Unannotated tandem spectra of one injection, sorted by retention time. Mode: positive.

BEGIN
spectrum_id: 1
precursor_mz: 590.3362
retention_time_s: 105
(100.1122,5),
(165.0300,3),
(183.0420,8),
(229.0027,25),
(379.1076,9),
(435.1693,100),
(491.2313,52),
(493.4100,3),
(510.4365,5),
(590.3372,83)
END

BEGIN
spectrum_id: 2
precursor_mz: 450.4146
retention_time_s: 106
(88.1130,70),
(325.2139,3),
(387.3293,4),
(390.3379,3),
(391.2251,3),
(415.3214,4),
(432.3588,3),
(433.1558,35),
(433.3463,5),
(450.4128,100)
END

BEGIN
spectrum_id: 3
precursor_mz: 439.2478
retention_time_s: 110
(135.0807,3),
(207.1011,2),
(240.1525,2),
(263.1281,3),
(305.1729,2),
(319.1949,100),
(320.1990,2),
(379.2166,19),
(422.3546,10),
(439.2492,27)
END

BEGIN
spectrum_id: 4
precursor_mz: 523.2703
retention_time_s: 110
(59.0626,8),
(104.1079,20),
(105.1113,5),
(124.9993,5),
(184.0731,100),
(185.0763,30),
(340.2945,4),
(505.3486,57),
(521.6971,4),
(523.2699,36)
END

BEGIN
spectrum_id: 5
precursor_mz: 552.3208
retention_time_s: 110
(88.1134,21),
(235.1451,3),
(237.1657,4),
(427.3377,5),
(472.3623,6),
(481.3716,4),
(492.2292,3),
(509.2580,10),
(535.4139,4),
(552.3225,100)
END

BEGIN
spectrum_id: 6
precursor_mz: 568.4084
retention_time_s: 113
(104.1078,2),
(184.0729,11),
(492.3432,6),
(510.3542,100),
(568.4075,16)
END

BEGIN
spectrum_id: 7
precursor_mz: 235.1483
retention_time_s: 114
(57.0735,7),
(179.1057,12),
(190.0802,9),
(193.0874,4),
(193.1104,3),
(204.0893,4),
(205.0998,38),
(218.1073,4),
(219.1160,6),
(220.1234,100)
END

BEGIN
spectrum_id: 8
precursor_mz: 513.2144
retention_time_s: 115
(184.0728,1),
(185.0755,1),
(186.0778,1),
(393.1803,1),
(457.1522,100),
(495.3546,1),
(513.2166,35)
END

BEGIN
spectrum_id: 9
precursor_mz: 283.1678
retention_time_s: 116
(96.9487,13),
(102.9703,30),
(114.9596,57),
(131.0877,12),
(133.1012,100),
(162.9881,25),
(163.0296,21),
(171.0274,41),
(224.1012,24),
(247.2288,20)
END

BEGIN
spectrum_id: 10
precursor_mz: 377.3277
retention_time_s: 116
(59.0639,3),
(89.0595,5),
(98.9764,4),
(133.0894,7),
(151.0905,2),
(195.1225,19),
(256.9622,87),
(317.0204,5),
(319.1952,34),
(377.3222,100)
END

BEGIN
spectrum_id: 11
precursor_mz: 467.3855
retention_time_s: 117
(59.0635,12),
(279.2307,4),
(280.2254,4),
(306.2537,3),
(404.3600,39),
(414.3398,28),
(432.3635,27),
(450.3634,22),
(450.3927,5),
(467.3869,100)
END

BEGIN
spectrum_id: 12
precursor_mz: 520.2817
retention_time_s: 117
(171.1146,3),
(184.0710,3),
(227.0449,3),
(257.0583,3),
(283.1092,2),
(313.1192,22),
(369.1776,3),
(447.1910,43),
(503.2555,100),
(520.2860,17)
END

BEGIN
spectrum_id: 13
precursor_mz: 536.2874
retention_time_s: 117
(165.0308,4),
(183.0409,9),
(184.0712,3),
(229.0024,25),
(379.1053,6),
(435.1677,100),
(491.2293,21),
(501.3917,5),
(519.3953,3),
(536.2867,25)
END

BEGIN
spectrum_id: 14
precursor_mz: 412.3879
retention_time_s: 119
(59.0638,54),
(88.1122,50),
(100.1141,100),
(133.0630,9),
(296.6851,20),
(311.1804,41),
(313.1909,10),
(353.1965,11),
(395.3090,11),
(395.3492,17)
END

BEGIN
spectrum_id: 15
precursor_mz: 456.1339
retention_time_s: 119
(196.9432,4),
(299.0233,6),
(299.0385,4),
(359.0441,3),
(369.0660,4),
(399.0759,81),
(415.1082,68),
(433.1171,5),
(443.1126,4),
(456.1357,100)
END

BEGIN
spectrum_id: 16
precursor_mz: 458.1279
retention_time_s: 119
(198.9437,4),
(255.1060,3),
(301.0161,2),
(301.0329,4),
(361.0507,7),
(371.0664,3),
(401.0754,84),
(417.1089,59),
(435.1223,5),
(458.1330,100)
END

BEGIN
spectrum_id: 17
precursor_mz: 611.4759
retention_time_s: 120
(279.2279,11),
(492.3387,11),
(510.3545,100),
(540.4353,10),
(549.3151,10),
(551.3082,10),
(558.4561,40),
(576.4651,63),
(593.4732,9),
(594.4791,58)
END

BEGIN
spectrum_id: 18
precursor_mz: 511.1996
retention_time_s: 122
(86.0974,3),
(104.1074,18),
(105.1112,4),
(125.0000,4),
(184.0730,73),
(185.0756,23),
(328.2924,4),
(455.1355,52),
(493.3464,42),
(511.1959,100)
END

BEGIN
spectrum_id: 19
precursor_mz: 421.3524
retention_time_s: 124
(89.0606,16),
(133.0859,18),
(157.0138,8),
(239.1492,84),
(274.1001,10),
(320.1975,14),
(326.0421,10),
(330.1671,10),
(404.2317,31),
(421.3465,100)
END

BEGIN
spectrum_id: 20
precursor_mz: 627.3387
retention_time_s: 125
(97.0757,29),
(139.1218,4),
(185.0841,1),
(532.2650,2),
(547.3358,2),
(554.2620,2),
(567.2059,6),
(567.3505,2),
(593.1949,2),
(627.3422,100)
END

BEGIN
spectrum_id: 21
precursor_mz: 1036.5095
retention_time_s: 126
(119.0849,4),
(133.0638,1),
(263.1274,2),
(307.1155,2),
(397.1997,6),
(411.1790,3),
(531.2731,100),
(548.3000,48),
(1036.5074,35)
END

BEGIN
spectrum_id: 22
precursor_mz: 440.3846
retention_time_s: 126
(89.0609,7),
(133.0853,10),
(134.0897,7),
(135.0924,4),
(239.1482,21),
(240.1521,31),
(241.1541,35),
(422.3493,4),
(423.3584,40),
(440.3847,100)
END

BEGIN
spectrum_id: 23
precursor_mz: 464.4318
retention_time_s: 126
(88.1132,73),
(171.1377,36),
(292.2979,14),
(310.3025,6),
(310.3171,5),
(345.2126,5),
(411.3246,7),
(446.2971,11),
(447.3409,6),
(464.4290,100)
END

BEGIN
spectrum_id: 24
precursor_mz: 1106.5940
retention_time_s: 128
(397.1994,3),
(531.2725,23),
(532.2741,2),
(553.2662,2),
(554.2525,2),
(575.3201,5),
(576.3300,100),
(618.3766,5),
(1046.6227,2),
(1106.5859,14)
END

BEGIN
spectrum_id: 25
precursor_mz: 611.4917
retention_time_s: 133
(280.2350,2),
(295.1945,94),
(355.2168,5),
(524.3729,5),
(551.4343,100),
(553.2592,3),
(558.4518,2),
(569.4446,2),
(576.4670,7),
(594.4804,5)
END

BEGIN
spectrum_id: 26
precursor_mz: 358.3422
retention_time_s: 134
(59.0632,25),
(229.0408,4),
(281.2472,2),
(298.1932,5),
(299.1818,2),
(313.1477,3),
(317.1878,3),
(323.2969,3),
(341.0947,100),
(358.3430,22)
END

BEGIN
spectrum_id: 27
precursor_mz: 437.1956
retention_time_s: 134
(295.1952,16),
(303.1173,1),
(336.2231,2),
(355.2123,2),
(355.2761,2),
(377.1976,42),
(377.3179,1),
(419.3434,1),
(437.1931,100)
END

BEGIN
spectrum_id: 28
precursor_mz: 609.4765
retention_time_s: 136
(184.0747,36),
(295.1932,100),
(353.2410,17),
(489.3271,25),
(538.4376,17),
(546.3450,22),
(551.4320,90),
(556.4457,24),
(574.4559,63),
(592.4656,55)
END

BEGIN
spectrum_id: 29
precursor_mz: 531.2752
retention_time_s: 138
(119.0857,41),
(133.0648,9),
(235.1475,3),
(263.1279,6),
(279.1228,2),
(307.1167,4),
(397.1994,8),
(411.1794,7),
(472.3083,5),
(531.2735,100)
END

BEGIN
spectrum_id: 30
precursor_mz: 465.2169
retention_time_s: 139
(119.0859,7),
(220.1239,35),
(223.1464,15),
(225.0631,11),
(235.1486,74),
(237.1624,14),
(281.1116,5),
(331.1460,100),
(361.2064,6),
(405.2280,5)
END

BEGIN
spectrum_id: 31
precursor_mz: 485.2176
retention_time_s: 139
(217.0992,4),
(223.0537,15),
(271.2054,4),
(279.1158,9),
(305.2332,7),
(324.3233,4),
(373.0991,4),
(427.3914,6),
(429.1603,39),
(485.2215,100)
END

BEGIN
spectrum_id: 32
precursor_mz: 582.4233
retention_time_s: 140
(104.1077,2),
(184.0727,10),
(506.3597,7),
(524.3700,100),
(582.4232,15)
END

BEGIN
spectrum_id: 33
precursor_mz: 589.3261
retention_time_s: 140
(59.0631,19),
(546.3500,1),
(547.3473,2),
(587.4476,1),
(587.5461,1),
(589.3264,100)
END

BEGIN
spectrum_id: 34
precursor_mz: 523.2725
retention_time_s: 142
(59.0629,13),
(184.0755,2),
(235.1472,2),
(327.2090,2),
(403.2122,46),
(463.2204,7),
(463.2612,4),
(505.4266,4),
(506.3804,2),
(523.2717,100)
END

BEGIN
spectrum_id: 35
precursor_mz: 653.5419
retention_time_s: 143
(59.0632,10),
(184.0730,3),
(371.2244,15),
(524.3600,3),
(525.3699,3),
(593.3480,2),
(593.4968,5),
(636.2888,13),
(636.4362,2),
(653.5440,100)
END

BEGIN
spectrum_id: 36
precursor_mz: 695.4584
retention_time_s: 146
(59.0628,8),
(104.1082,6),
(413.2654,10),
(524.3741,6),
(554.3335,95),
(554.8310,9),
(580.5375,54),
(635.1786,6),
(635.4634,65),
(695.4623,100)
END

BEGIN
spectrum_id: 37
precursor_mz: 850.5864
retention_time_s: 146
(104.1082,1),
(465.2344,14),
(487.2783,10),
(546.3525,51),
(568.3319,7),
(791.4490,1),
(850.5867,100)
END

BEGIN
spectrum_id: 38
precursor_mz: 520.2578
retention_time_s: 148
(147.0199,6),
(321.0297,27),
(377.0880,86),
(433.1525,46),
(447.1681,4),
(459.2175,4),
(461.2545,3),
(503.2312,100),
(503.4174,4),
(520.2629,40)
END

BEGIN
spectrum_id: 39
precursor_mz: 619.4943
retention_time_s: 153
(88.0797,1),
(88.1130,12),
(89.1159,2),
(119.0874,1),
(337.2350,1),
(339.2492,5),
(531.2677,1),
(532.2742,4),
(602.3115,1),
(619.4880,100)
END

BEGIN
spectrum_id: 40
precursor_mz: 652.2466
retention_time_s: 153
(100.1152,4),
(184.0741,25),
(186.0747,5),
(321.2115,4),
(322.2156,5),
(413.3143,4),
(579.2224,24),
(592.4841,6),
(635.2907,100),
(635.4102,5)
END

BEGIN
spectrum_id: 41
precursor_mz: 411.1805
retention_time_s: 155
(133.0661,94),
(195.1245,12),
(196.1273,17),
(197.1298,22),
(243.1030,15),
(310.2101,31),
(347.1546,12),
(367.2090,13),
(394.3466,26),
(411.1768,100)
END

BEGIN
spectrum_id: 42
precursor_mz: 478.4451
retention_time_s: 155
(88.1129,74),
(322.2137,4),
(415.3598,3),
(418.1859,7),
(418.2086,1),
(425.3371,4),
(442.3755,2),
(443.3459,4),
(461.3448,2),
(478.4448,100)
END

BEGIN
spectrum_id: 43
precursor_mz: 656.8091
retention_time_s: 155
(525.1806,8),
(527.1865,6),
(581.2418,32),
(582.2454,10),
(583.2476,33),
(637.3044,100),
(639.3109,84),
(640.3163,19),
(654.3279,15),
(656.8077,33)
END

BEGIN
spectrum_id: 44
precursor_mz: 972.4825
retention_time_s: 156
(525.1787,3),
(581.2418,17),
(582.2418,1),
(637.3035,100),
(638.3083,9),
(654.3310,38),
(655.3337,3),
(972.4795,28)
END

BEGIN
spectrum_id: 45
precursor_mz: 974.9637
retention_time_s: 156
(581.2404,15),
(637.3051,100),
(638.3051,15),
(639.3097,8),
(640.3118,4),
(654.3300,20),
(659.2874,68),
(660.2896,5),
(966.4411,5),
(974.9568,72)
END

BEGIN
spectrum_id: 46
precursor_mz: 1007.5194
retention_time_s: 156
(369.2981,9),
(370.3007,7),
(371.3062,4),
(581.2404,10),
(637.3051,100),
(638.3021,5),
(654.3296,23),
(724.4085,76),
(947.5146,10),
(1007.5255,13)
END

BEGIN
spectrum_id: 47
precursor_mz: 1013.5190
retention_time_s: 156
(581.2420,12),
(637.3046,100),
(638.3140,5),
(654.3259,21),
(659.2933,5),
(736.4070,99),
(737.4204,8),
(893.2603,4),
(974.9282,17),
(1013.5155,57)
END

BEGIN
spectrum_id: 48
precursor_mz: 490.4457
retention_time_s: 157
(83.0886,2),
(100.1128,29),
(261.0940,2),
(309.2073,10),
(310.2116,24),
(369.2349,2),
(370.2366,8),
(370.2567,5),
(430.2932,4),
(490.4471,100)
END

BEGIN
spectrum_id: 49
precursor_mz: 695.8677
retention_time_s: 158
(59.0627,28),
(100.1133,5),
(525.1803,9),
(581.2427,35),
(582.2523,17),
(637.3030,100),
(638.3076,55),
(654.3311,25),
(655.3364,20),
(695.8733,7)
END

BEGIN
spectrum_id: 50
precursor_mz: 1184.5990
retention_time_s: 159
(119.0854,3),
(263.1271,1),
(307.1170,2),
(397.2002,6),
(411.1794,3),
(531.2729,100),
(548.2985,9),
(637.3034,14),
(654.3287,6),
(1184.5957,50)
END

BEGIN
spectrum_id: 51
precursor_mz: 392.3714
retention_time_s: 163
(88.1127,3),
(149.0230,73),
(150.0265,37),
(151.0966,7),
(167.0338,9),
(168.0371,4),
(271.9420,3),
(280.1623,5),
(309.1558,3),
(392.3718,100)
END

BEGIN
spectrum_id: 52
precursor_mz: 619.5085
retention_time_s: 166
(88.0768,4),
(88.1132,100),
(89.1163,17),
(119.0853,3),
(339.2509,62),
(532.2791,19)
END

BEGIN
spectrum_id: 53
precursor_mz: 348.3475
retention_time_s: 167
(98.9846,18),
(107.0733,6),
(113.0591,21),
(176.9862,8),
(253.0034,6),
(290.1587,6),
(313.2723,6),
(331.0019,54),
(331.2664,8),
(348.3452,100)
END

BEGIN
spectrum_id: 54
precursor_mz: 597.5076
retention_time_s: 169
(59.0631,27),
(137.0597,22),
(281.2488,43),
(317.2703,28),
(403.3571,23),
(404.3609,100),
(544.3696,29),
(561.4838,18),
(562.4905,60),
(579.5009,37)
END

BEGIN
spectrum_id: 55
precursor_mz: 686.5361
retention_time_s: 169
(184.0690,4),
(503.3578,6),
(623.4610,4),
(627.3668,8),
(651.4459,4),
(668.4387,4),
(669.3264,4),
(669.4896,5),
(669.5058,9),
(686.5388,100)
END

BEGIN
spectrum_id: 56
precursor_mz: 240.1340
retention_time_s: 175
(84.0844,7),
(85.0410,28),
(89.0582,4),
(127.0861,52),
(181.0955,4),
(195.1242,9),
(198.0861,10),
(198.1233,5),
(223.1497,7),
(240.1339,100)
END

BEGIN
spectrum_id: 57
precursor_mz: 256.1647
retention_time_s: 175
(85.0422,18),
(105.0351,31),
(113.9504,19),
(127.0510,16),
(127.0882,36),
(154.9774,21),
(163.0756,62),
(214.1567,27),
(239.1419,100),
(256.1662,58)
END

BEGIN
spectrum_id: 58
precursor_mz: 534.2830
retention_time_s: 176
(88.1116,5),
(119.0874,17),
(120.0891,8),
(310.1287,6),
(377.0919,6),
(399.2137,5),
(414.1906,5),
(433.1544,9),
(517.2467,8),
(534.2816,100)
END

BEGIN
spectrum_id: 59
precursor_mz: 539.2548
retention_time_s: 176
(88.1141,4),
(131.0889,5),
(159.0814,17),
(175.0175,7),
(253.1293,5),
(483.1819,5),
(483.1986,10),
(504.4189,8),
(522.4326,27),
(539.2601,100)
END

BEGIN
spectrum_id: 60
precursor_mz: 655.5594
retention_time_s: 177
(59.0621,5),
(444.3501,5),
(525.1772,4),
(526.1820,8),
(553.2488,4),
(582.2457,28),
(619.4243,5),
(620.2929,5),
(638.3095,100),
(655.5642,59)
END

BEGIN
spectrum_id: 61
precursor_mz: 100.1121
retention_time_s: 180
(53.0423,3),
(54.8906,2),
(55.0579,100),
(58.0683,2),
(83.0874,81),
(100.1140,98)
END

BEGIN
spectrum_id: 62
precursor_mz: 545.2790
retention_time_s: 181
(119.0857,2),
(131.0240,2),
(165.0296,4),
(183.0405,12),
(229.0022,32),
(361.0878,1),
(379.1111,10),
(433.7836,2),
(435.1704,100),
(545.2821,58)
END

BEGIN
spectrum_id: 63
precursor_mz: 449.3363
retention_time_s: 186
(59.0616,39),
(104.9929,6),
(117.0100,3),
(147.0193,3),
(243.0160,9),
(315.2274,9),
(367.2811,100),
(389.2615,34),
(417.1560,4),
(431.3386,3)
END

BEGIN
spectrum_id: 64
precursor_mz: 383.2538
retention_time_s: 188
(323.2255,100),
(324.2299,1),
(341.2343,2),
(383.2535,57)
END

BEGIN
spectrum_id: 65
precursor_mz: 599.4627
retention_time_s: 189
(203.1443,1),
(219.1735,40),
(220.1773,48),
(221.1797,18),
(281.2445,1),
(526.3113,1),
(528.4864,1),
(546.4963,2),
(582.3798,7),
(599.4592,100)
END

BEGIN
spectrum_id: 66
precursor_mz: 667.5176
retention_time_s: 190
(309.2101,20),
(323.2259,17),
(383.2471,4),
(607.4963,18),
(667.5162,100)
END

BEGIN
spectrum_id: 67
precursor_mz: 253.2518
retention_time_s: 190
(67.0556,58),
(95.0840,51),
(127.0873,37),
(152.0856,100),
(170.0988,27),
(211.0926,53),
(211.1079,38),
(211.1643,30),
(236.1743,48),
(253.2510,42)
END

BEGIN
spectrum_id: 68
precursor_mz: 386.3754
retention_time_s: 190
(59.0623,96),
(95.0876,7),
(303.1388,8),
(326.2274,16),
(351.3306,16),
(351.3526,11),
(369.1239,6),
(369.3346,16),
(369.3598,6),
(386.3749,100)
END

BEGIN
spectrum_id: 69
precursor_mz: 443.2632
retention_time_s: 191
(309.2099,25),
(323.2250,100),
(341.2411,2),
(383.2466,21),
(383.2816,6),
(443.2568,95)
END

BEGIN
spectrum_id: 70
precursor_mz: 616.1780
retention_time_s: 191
(281.2445,1),
(317.2655,1),
(498.1656,1),
(498.2773,1),
(557.1605,12),
(562.4840,1),
(599.5040,1),
(599.5319,1),
(614.2032,1),
(616.1750,100)
END

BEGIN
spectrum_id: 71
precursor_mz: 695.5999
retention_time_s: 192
(350.3029,27),
(351.3075,100),
(367.2804,4),
(368.2839,4),
(580.5351,4),
(635.4554,2),
(695.5977,40)
END

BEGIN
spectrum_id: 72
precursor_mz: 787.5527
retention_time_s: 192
(184.0742,7),
(309.2110,11),
(383.2486,6),
(443.2595,100),
(443.3425,11),
(503.1943,7),
(667.5173,8),
(727.4308,6),
(727.5347,25),
(787.5559,97)
END

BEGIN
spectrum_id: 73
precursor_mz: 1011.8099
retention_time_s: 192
(309.2090,3),
(401.2581,2),
(653.4906,3),
(667.5153,80),
(727.4414,3),
(727.5464,8),
(951.5917,3),
(951.6215,3),
(951.7205,4),
(1011.8083,100)
END

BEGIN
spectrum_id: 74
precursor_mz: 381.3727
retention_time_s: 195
(59.0616,32),
(102.1242,25),
(127.0865,32),
(215.0298,21),
(260.9577,52),
(321.2108,100),
(323.2018,19),
(323.2204,32),
(345.3589,33),
(363.3592,31)
END

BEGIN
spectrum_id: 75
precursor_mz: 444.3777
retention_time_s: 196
(59.0629,30),
(299.1652,5),
(315.1785,6),
(323.2250,10),
(324.2289,26),
(384.2442,8),
(399.2444,7),
(409.3680,9),
(427.3069,17),
(444.3773,100)
END

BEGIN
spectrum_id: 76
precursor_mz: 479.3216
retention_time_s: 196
(59.0642,15),
(88.0785,3),
(88.1140,100),
(89.0771,2),
(89.1164,24),
(419.2645,1),
(461.3963,1)
END

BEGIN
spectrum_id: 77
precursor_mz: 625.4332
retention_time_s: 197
(165.0898,10),
(166.0962,4),
(431.3946,11),
(432.3936,36),
(521.2087,6),
(565.2423,4),
(565.3668,3),
(608.4060,3),
(608.4269,2),
(625.4344,100)
END

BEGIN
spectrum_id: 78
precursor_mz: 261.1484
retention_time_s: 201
(98.9767,100),
(140.0008,25),
(141.0028,16),
(141.0350,24),
(160.0310,21),
(160.0400,17),
(178.0619,22),
(200.0555,16),
(201.0650,47),
(220.0980,25)
END

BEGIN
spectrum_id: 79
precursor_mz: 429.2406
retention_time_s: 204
(59.0629,3),
(88.1123,5),
(102.1250,1),
(137.0956,1),
(165.0821,1),
(280.9380,2),
(309.0506,2),
(342.2087,2),
(362.3212,1),
(429.2398,100)
END

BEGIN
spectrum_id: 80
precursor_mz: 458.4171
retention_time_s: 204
(88.0810,13),
(88.1134,100),
(337.2250,7),
(338.2366,7),
(339.3237,46),
(391.3616,10),
(395.3527,15),
(398.2965,63),
(423.3777,19),
(441.3527,14)
END

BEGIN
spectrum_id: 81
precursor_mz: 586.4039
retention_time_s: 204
(119.0863,17),
(133.0620,4),
(135.0791,6),
(273.2585,6),
(281.1409,7),
(414.2732,4),
(425.3215,8),
(435.3067,10),
(569.3828,100),
(586.4117,57)
END

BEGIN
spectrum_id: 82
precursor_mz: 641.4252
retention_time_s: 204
(111.0887,3),
(203.1369,3),
(219.1743,100),
(361.2383,3),
(568.3528,5),
(581.4167,4),
(582.3919,15),
(624.3837,3),
(624.4020,4),
(641.4268,75)
END

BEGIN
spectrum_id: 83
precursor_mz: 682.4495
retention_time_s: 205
(119.0849,14),
(133.0636,11),
(237.1625,11),
(411.1834,22),
(531.2687,27),
(637.3083,21),
(637.3357,45),
(665.3121,7),
(665.3499,45),
(682.4462,100)
END

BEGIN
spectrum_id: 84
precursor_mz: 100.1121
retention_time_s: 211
(53.0427,4),
(55.0575,100),
(58.0668,2),
(83.0871,73),
(100.1139,76)
END

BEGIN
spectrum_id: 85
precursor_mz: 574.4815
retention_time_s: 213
(277.2156,11),
(279.2322,11),
(437.3459,4),
(455.3531,6),
(473.3566,13),
(475.3665,4),
(487.3826,5),
(539.4420,14),
(557.4564,100),
(574.4777,96)
END

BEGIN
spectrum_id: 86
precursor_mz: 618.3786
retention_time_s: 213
(88.1133,14),
(119.0865,1),
(161.1299,2),
(441.3296,1),
(531.2708,2),
(531.2977,1),
(573.3377,1),
(577.1883,3),
(601.3844,2),
(618.3774,100)
END

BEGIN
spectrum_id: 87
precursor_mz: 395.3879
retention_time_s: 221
(152.0286,8),
(195.1211,8),
(308.1896,12),
(312.2084,7),
(337.2415,9),
(350.3354,8),
(377.3438,11),
(377.3754,21),
(378.3330,9),
(395.3901,100)
END

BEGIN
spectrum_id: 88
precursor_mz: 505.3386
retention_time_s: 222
(59.0633,12),
(115.0902,5),
(133.0681,5),
(134.0688,3),
(328.2932,4),
(392.2824,3),
(422.2310,7),
(447.3766,8),
(488.2856,5),
(505.3413,100)
END

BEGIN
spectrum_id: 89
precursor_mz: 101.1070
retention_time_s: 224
(55.0583,15),
(56.0602,14),
(56.0670,2),
(59.0632,42),
(60.0482,4),
(83.0916,3),
(83.1025,1),
(84.0894,28),
(101.1095,100)
END

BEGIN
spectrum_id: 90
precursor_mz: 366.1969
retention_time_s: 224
(88.1134,37),
(181.0580,6),
(201.0451,18),
(223.1061,9),
(240.1747,3),
(265.1316,6),
(279.0935,100),
(282.1809,7),
(324.1878,13),
(349.2631,15)
END

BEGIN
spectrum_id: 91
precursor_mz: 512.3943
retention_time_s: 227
(327.2023,14),
(379.3575,27),
(407.3510,10),
(421.3680,55),
(431.3517,9),
(449.3599,25),
(467.3725,36),
(477.3568,27),
(495.3665,47),
(512.3994,100)
END

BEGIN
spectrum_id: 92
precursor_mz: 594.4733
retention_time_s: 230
(100.1131,6),
(279.2320,26),
(477.3917,15),
(523.4586,6),
(541.4575,9),
(559.4725,41),
(577.3389,4),
(577.3917,7),
(577.4848,31),
(594.4822,100)
END

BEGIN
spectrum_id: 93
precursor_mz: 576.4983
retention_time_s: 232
(209.1513,3),
(279.2318,39),
(447.3641,4),
(479.0760,4),
(523.4417,4),
(523.4608,4),
(531.2793,7),
(541.4611,13),
(559.4700,98),
(576.4944,100)
END

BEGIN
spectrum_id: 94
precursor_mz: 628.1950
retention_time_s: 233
(223.0626,22),
(266.9984,18),
(281.0490,18),
(341.0173,17),
(355.0687,81),
(371.1013,100),
(429.0870,14),
(445.1195,22),
(593.1588,8),
(628.1937,79)
END

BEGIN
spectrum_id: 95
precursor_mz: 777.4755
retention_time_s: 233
(179.1046,22),
(219.1729,100),
(346.1836,20),
(468.2148,24),
(524.2762,37),
(616.1708,26),
(648.3285,64),
(704.3710,36),
(759.4911,39),
(759.5325,19)
END

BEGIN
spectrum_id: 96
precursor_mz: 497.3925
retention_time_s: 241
(59.0644,67),
(88.1137,38),
(410.2472,45),
(415.2708,97),
(420.3513,54),
(462.3673,27),
(462.4023,95),
(479.3272,35),
(480.4006,76),
(497.3851,100)
END

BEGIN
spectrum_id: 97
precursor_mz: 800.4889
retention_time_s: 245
(59.0627,2),
(149.0240,4),
(184.0724,4),
(391.2845,10),
(392.2858,17),
(393.2902,8),
(410.3339,2),
(414.2670,2),
(782.5692,3),
(800.4937,100)
END

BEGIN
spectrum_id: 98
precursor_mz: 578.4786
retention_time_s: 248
(100.1132,2),
(348.1813,2),
(419.3486,7),
(435.3427,3),
(449.3669,4),
(461.3598,4),
(479.3735,35),
(525.4657,9),
(543.4760,32),
(561.4860,100)
END

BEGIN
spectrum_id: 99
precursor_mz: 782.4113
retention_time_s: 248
(184.0732,22),
(413.2632,2),
(599.4932,2),
(723.4951,3),
(738.3798,2),
(764.5089,1),
(764.5451,3),
(765.4039,1),
(765.5035,2),
(782.4145,100)
END

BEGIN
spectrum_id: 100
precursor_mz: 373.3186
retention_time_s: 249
(88.1143,16),
(112.0462,7),
(129.0489,8),
(130.0598,15),
(131.0585,6),
(247.2482,13),
(314.1778,12),
(356.1107,31),
(356.1962,6),
(373.3141,100)
END

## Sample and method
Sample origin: Homo sapiens
Study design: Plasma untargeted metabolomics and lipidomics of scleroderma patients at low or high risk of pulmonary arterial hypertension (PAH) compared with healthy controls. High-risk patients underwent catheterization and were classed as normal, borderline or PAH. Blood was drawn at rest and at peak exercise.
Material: plasma
Method: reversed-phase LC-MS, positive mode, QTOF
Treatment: rest
Clinical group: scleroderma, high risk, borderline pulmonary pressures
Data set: Metabolomics Workbench ST000763 - GNPS - Untargeted metabolomics and lipidomics of scleroderma PAH discovery cohort
